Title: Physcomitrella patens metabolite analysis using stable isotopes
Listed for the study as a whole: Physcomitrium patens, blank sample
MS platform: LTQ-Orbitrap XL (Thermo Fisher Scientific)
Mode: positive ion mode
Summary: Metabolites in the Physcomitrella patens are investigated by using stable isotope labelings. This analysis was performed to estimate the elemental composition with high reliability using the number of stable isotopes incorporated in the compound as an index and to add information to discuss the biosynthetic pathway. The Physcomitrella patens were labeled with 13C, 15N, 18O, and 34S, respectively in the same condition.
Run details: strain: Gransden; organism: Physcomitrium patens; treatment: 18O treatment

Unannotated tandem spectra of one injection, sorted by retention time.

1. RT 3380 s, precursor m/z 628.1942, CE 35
[
180.9807=7;
207.1328=11;
222.9096=23;
265.1702=10;
266.9564=31;
297.1758=10;
335.2686=8;
354.9689=75;
370.9034=100;
372.3293=8;
375.7693=8;
391.9188=8;
415.2692=39;
428.9860=23;
444.9028=49;
474.4211=8;
495.1569=12;
541.8251=9;
543.6005=7;
546.8824=11;
560.1418=15;
561.3182=20;
578.4854=11;
592.2744=65;
592.9911=9;
608.9978=31;
610.0444=58;
610.9555=49
]

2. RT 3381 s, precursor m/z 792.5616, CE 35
[
270.0869=45;
291.3373=38;
298.0607=89;
356.1227=68;
372.0264=39;
415.4406=69;
430.8783=100;
486.7081=39;
491.5193=100;
504.2805=50;
505.1871=42;
505.9706=66;
506.6889=43;
515.4308=39;
519.6921=67;
596.7822=59;
603.1951=44;
614.6346=88;
625.7709=48;
668.1107=74;
681.6152=41;
687.1297=40;
689.9129=66;
691.6589=49;
714.3826=57;
735.2881=46;
775.1991=84;
776.0582=48
]

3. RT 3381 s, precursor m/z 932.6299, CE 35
[
365.3663=21;
437.0978=28;
489.4230=21;
573.6245=52;
591.6332=38;
599.1115=23;
609.4335=18;
621.3480=29;
629.4548=30;
631.4799=42;
646.3734=26;
654.7333=40;
659.4657=60;
675.4449=54;
676.2911=89;
679.1617=26;
682.3802=23;
732.7996=100;
769.4854=37;
771.2521=19;
775.2292=59;
787.5346=43;
831.9742=17;
887.2138=51;
888.8301=45;
901.1600=23;
913.3982=23;
914.9577=22
]

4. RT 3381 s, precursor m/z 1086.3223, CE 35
[
325.1458=46;
340.9885=25;
342.1538=27;
355.0590=79;
356.0972=44;
369.3911=24;
370.2596=36;
371.1244=59;
372.1840=27;
415.1415=36;
416.0645=31;
421.2313=27;
428.7345=100;
429.9720=15;
440.3002=26;
444.9070=54;
485.3408=21;
502.8488=33;
503.9064=21;
577.6707=23;
585.8535=22;
593.7649=16;
909.7592=14;
935.8177=15;
945.1324=17;
1002.9581=19;
1037.5299=91;
1068.7933=32
]

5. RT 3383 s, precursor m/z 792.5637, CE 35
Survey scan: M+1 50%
[
269.2562=2;
281.0939=2;
287.2892=5;
309.2062=23;
311.3474=2;
342.3000=1;
355.0317=1;
359.2950=1;
361.2913=9;
370.8444=2;
429.0598=1;
471.2723=1;
475.1644=1;
483.2712=1;
502.9620=2;
521.3463=4;
595.3906=18;
609.0888=2;
613.3980=100;
614.2609=1;
739.3138=1;
740.5342=1;
742.2755=1;
757.2267=10;
773.7168=1;
775.1094=4
]

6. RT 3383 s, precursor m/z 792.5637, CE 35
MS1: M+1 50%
[
281.9945=9;
314.9793=18;
328.2134=18;
356.0868=15;
371.9990=10;
389.2761=36;
393.4363=10;
429.0364=9;
446.0522=19;
487.5206=11;
521.9439=10;
522.5549=17;
529.3520=21;
533.3438=11;
589.5073=15;
596.6583=15;
611.4535=19;
614.5076=100;
619.4667=40;
703.6033=9;
719.7090=31;
723.3322=16;
725.7000=18;
729.2992=17;
743.7284=14;
744.4650=16;
747.2375=13;
775.2600=24
]

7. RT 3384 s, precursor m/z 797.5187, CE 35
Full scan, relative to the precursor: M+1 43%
[
493.3619=75;
519.3423=1;
545.2906=100;
546.3536=2;
635.5146=1
]

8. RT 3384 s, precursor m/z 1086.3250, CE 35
[
324.9487=25;
326.9135=34;
341.1310=23;
355.1088=70;
370.8735=35;
415.3612=17;
428.3775=17;
429.0089=100;
444.8751=100;
486.3778=50;
503.1183=36;
518.7531=15;
553.4106=15;
734.3142=26;
758.9283=14;
767.6884=33;
787.1929=38;
825.6147=14;
827.2361=14;
859.4192=18;
903.5137=20;
1015.1194=63;
1028.2554=52;
1036.3030=46;
1042.3832=30;
1054.4961=12;
1057.5159=20;
1067.7916=16
]

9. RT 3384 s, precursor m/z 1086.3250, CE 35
[
327.2266=15;
341.1783=16;
342.2899=6;
355.1087=85;
356.2248=6;
370.2447=16;
370.9791=25;
415.0451=9;
423.8719=11;
429.2428=14;
430.1902=9;
445.0306=27;
502.6983=13;
503.4378=14;
519.5841=9;
555.4580=15;
809.0328=15;
924.5948=6;
941.5845=37;
958.5525=12;
1037.4121=100;
1068.8053=3;
1069.5543=9
]

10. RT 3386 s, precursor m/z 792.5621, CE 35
[
269.2657=2;
281.0667=2;
287.2289=5;
309.2509=29;
361.2656=7;
471.2646=1;
501.4843=1;
503.3046=2;
521.4459=4;
594.9628=2;
595.5845=14;
609.2656=2;
613.3672=100;
756.6932=1;
757.3195=8;
773.2836=1;
774.3805=1;
775.0803=3
]

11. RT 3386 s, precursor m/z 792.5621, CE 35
[
267.2842=18;
280.9614=29;
310.2831=16;
313.3366=16;
358.0792=16;
361.3559=13;
371.0073=22;
372.8880=26;
445.9875=32;
449.1702=16;
491.5699=15;
504.8695=21;
505.5042=32;
529.2985=28;
535.2583=17;
595.8012=46;
596.5240=19;
613.4474=29;
614.4103=100;
635.8068=15;
701.4261=18;
725.4781=21;
732.8096=16;
733.8404=13;
743.4450=53;
744.5023=30;
758.2632=19;
775.4642=26
]

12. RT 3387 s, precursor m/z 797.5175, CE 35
[
493.3149=75;
494.3743=2;
519.3898=2;
545.3272=100;
546.2941=3
]

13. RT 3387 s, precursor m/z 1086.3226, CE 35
[
325.2545=31;
326.1899=21;
327.3432=37;
341.0977=46;
342.2856=8;
355.0301=100;
356.0949=48;
358.0187=20;
359.2293=11;
367.9899=12;
370.8923=84;
371.8054=11;
400.8561=40;
414.9777=22;
428.8516=72;
429.9384=27;
444.7793=70;
446.0849=24;
502.8631=56;
541.5594=10;
642.3990=7;
731.4602=10;
835.5850=10;
1001.5957=31;
1013.7917=34;
1036.6633=90;
1037.5775=90;
1058.7920=29
]

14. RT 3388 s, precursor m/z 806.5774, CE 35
[
269.2466=15;
287.2606=19;
289.3371=3;
309.2591=81;
311.3886=4;
335.3854=2;
337.2787=4;
343.2757=4;
355.1600=3;
361.1626=20;
363.3340=3;
379.2591=3;
391.3191=3;
461.5022=3;
487.4160=4;
489.2345=4;
503.0558=3;
503.7153=4;
519.3026=3;
521.5844=13;
577.1841=3;
595.4307=18;
609.0262=14;
612.8594=3;
613.4728=100;
739.4927=4;
757.4233=8;
788.6650=3
]

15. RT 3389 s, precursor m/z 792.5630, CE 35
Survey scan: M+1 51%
[
269.2694=3;
281.0920=2;
285.3457=1;
287.1943=4;
309.2530=29;
311.3054=1;
355.1273=1;
359.3477=1;
361.2715=8;
371.1555=2;
431.3705=1;
471.1721=2;
475.3581=1;
502.9425=2;
503.7738=1;
521.4034=3;
529.4280=2;
595.4100=19;
613.3683=100;
756.7189=3;
757.4668=6;
772.4595=1;
774.8775=3
]

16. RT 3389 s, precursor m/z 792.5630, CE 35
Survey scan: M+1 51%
[
281.0587=5;
310.1133=11;
357.4252=9;
358.4407=7;
371.0585=8;
379.3561=8;
397.2551=6;
432.2447=32;
471.1348=7;
548.6871=6;
596.5755=13;
603.1683=6;
605.6293=7;
611.6972=17;
614.4737=100;
627.3002=11;
642.0021=10;
659.2784=33;
692.0063=7;
706.5716=10;
726.4486=15;
729.3646=8;
733.4868=14;
742.8879=8;
758.1428=7;
758.7853=6;
761.7768=15;
775.6786=12
]

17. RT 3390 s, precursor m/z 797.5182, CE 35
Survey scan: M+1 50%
[
493.3270=59;
494.3422=2;
545.3853=100;
546.4861=2
]

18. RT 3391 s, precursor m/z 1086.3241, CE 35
[
324.9246=18;
326.1057=25;
341.2297=30;
342.0753=27;
355.1381=100;
356.0644=39;
371.2458=44;
372.1013=6;
429.1253=73;
430.0724=26;
445.6733=18;
577.0394=15;
649.7562=11;
821.3381=8;
822.6681=5;
843.3046=9;
882.8492=22;
898.7308=43;
930.9996=24;
959.1565=7;
971.7579=17;
972.6971=27;
1015.4471=9;
1036.3445=9;
1037.3718=63;
1042.6564=25;
1068.9270=23;
1071.2675=12
]

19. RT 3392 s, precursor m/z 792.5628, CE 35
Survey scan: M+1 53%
[
267.0909=1;
281.1859=1;
287.1274=4;
309.2256=30;
311.3547=2;
355.1733=1;
361.3142=11;
363.4314=1;
370.7160=2;
428.9180=1;
461.4183=1;
471.2363=1;
475.2051=1;
501.3006=1;
503.1835=3;
520.8080=1;
521.4849=3;
529.5225=1;
539.3291=1;
595.5164=18;
612.5666=5;
613.3808=100;
721.3388=1;
739.1968=2;
757.3205=10;
772.9346=1;
773.9944=1;
775.1916=3
]

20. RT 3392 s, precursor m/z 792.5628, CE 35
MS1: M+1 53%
[
269.1189=36;
281.1541=31;
282.1760=49;
284.2713=28;
296.9611=37;
309.1180=66;
310.2847=41;
480.3049=35;
491.3585=86;
512.1257=40;
513.5984=32;
520.5062=47;
527.8690=55;
568.3077=33;
591.5901=49;
604.5966=44;
614.5624=65;
679.9341=39;
702.4607=30;
719.7053=39;
730.4487=43;
733.6024=79;
739.6231=47;
741.9518=31;
749.8790=43;
761.5391=97;
774.6126=35;
775.7470=100
]

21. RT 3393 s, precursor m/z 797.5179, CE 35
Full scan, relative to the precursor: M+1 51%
[
493.2756=61;
494.2511=2;
545.3416=100;
546.4325=2;
635.5475=1
]

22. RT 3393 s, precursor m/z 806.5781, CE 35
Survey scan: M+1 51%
[
267.0558=3;
271.1960=2;
285.1743=6;
287.1617=22;
295.1373=4;
309.3002=100;
311.2677=4;
313.3396=3;
355.2270=3;
359.3119=3;
361.2079=27;
363.3547=4;
370.7137=4;
379.2012=3;
465.7714=2;
489.2328=4;
497.6671=2;
503.4550=8;
515.5693=4;
521.3259=11;
529.5881=3;
593.2432=2;
595.4671=43;
609.1357=6;
613.3745=87;
753.7658=3;
757.3287=6;
789.0801=5
]

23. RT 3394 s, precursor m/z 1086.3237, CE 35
[
324.9753=30;
326.0375=18;
326.9513=9;
341.0482=21;
342.2478=8;
355.1107=100;
356.0142=11;
369.2986=8;
370.9040=12;
414.9930=10;
428.6633=34;
430.3643=10;
444.9650=26;
445.9857=24;
486.4529=15;
518.6810=9;
565.4618=11;
601.2780=12;
842.5170=7;
886.2865=13;
931.1820=8;
986.9246=11;
1001.4968=14;
1036.3611=39;
1037.2090=22;
1037.8206=17;
1043.8317=11;
1068.6099=12
]

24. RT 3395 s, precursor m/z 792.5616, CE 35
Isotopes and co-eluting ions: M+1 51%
[
267.1448=1;
269.3203=3;
281.1187=3;
287.2783=5;
307.2839=1;
309.2733=28;
311.3815=2;
342.3116=1;
354.9902=1;
359.2797=1;
361.3948=10;
363.2390=1;
371.0192=2;
431.1775=1;
471.3600=1;
501.4836=1;
503.0178=3;
521.4711=4;
529.3416=2;
595.5164=22;
613.3951=100;
742.9799=1;
756.9029=3;
757.5081=7;
774.5353=1;
775.3319=2
]

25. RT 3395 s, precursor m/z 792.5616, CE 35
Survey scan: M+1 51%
[
267.0645=30;
282.2672=21;
283.0630=20;
309.2400=35;
310.3391=30;
351.3857=23;
355.2282=30;
370.1519=22;
439.5112=23;
459.3156=21;
492.3763=24;
496.1876=63;
503.2968=23;
504.1532=27;
504.7957=45;
591.8101=43;
603.5591=29;
613.9489=100;
614.6191=83;
631.2662=37;
660.7323=18;
667.5364=20;
732.3126=50;
735.4642=33;
745.7334=20;
751.2077=31;
757.3846=34;
776.2826=38
]

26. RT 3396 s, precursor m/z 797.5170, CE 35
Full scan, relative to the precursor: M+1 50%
[
493.3516=47;
545.3073=100;
546.2891=2
]

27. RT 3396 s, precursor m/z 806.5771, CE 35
[
266.9842=3;
287.3436=33;
309.2737=74;
323.2286=3;
339.0835=3;
345.1048=4;
361.3163=24;
363.4173=3;
371.0840=6;
419.3940=3;
455.1112=4;
461.2863=4;
469.5689=5;
497.4768=3;
501.4535=5;
503.4553=4;
521.4845=12;
527.2234=4;
549.5772=4;
593.2706=3;
595.3919=25;
609.2701=16;
613.3918=100;
616.6267=3;
697.5012=3;
757.0815=7;
770.3124=5;
788.4868=7
]

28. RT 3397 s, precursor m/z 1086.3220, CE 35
[
325.0870=24;
340.8681=36;
352.2564=8;
355.1209=83;
370.8414=40;
428.8300=84;
444.8629=59;
475.4908=9;
486.0579=8;
502.8877=100;
598.2037=9;
601.5397=8;
711.3365=7;
730.4311=18;
732.4931=12;
747.0613=9;
795.6360=12;
829.8114=13;
830.8900=16;
875.7847=15;
883.4269=8;
896.6912=10;
982.7797=15;
985.9144=21;
1036.5184=69;
1042.8087=23;
1067.6555=8;
1068.5452=14
]

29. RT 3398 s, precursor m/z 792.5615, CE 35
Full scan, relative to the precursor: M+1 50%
[
267.1812=1;
269.3159=2;
281.0424=4;
287.2949=5;
309.2421=24;
355.1186=1;
361.1743=9;
370.9109=2;
444.8907=1;
461.4136=1;
491.1934=1;
503.1124=3;
504.0474=1;
504.8917=2;
519.4823=1;
521.4524=3;
595.4151=19;
608.9172=2;
613.4119=100;
614.4526=2;
739.2624=3;
743.2243=1;
757.2564=8;
772.3928=1;
775.0659=2
]

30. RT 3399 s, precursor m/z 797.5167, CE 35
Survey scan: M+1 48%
[
493.3544=52;
545.2987=100;
546.2886=3
]
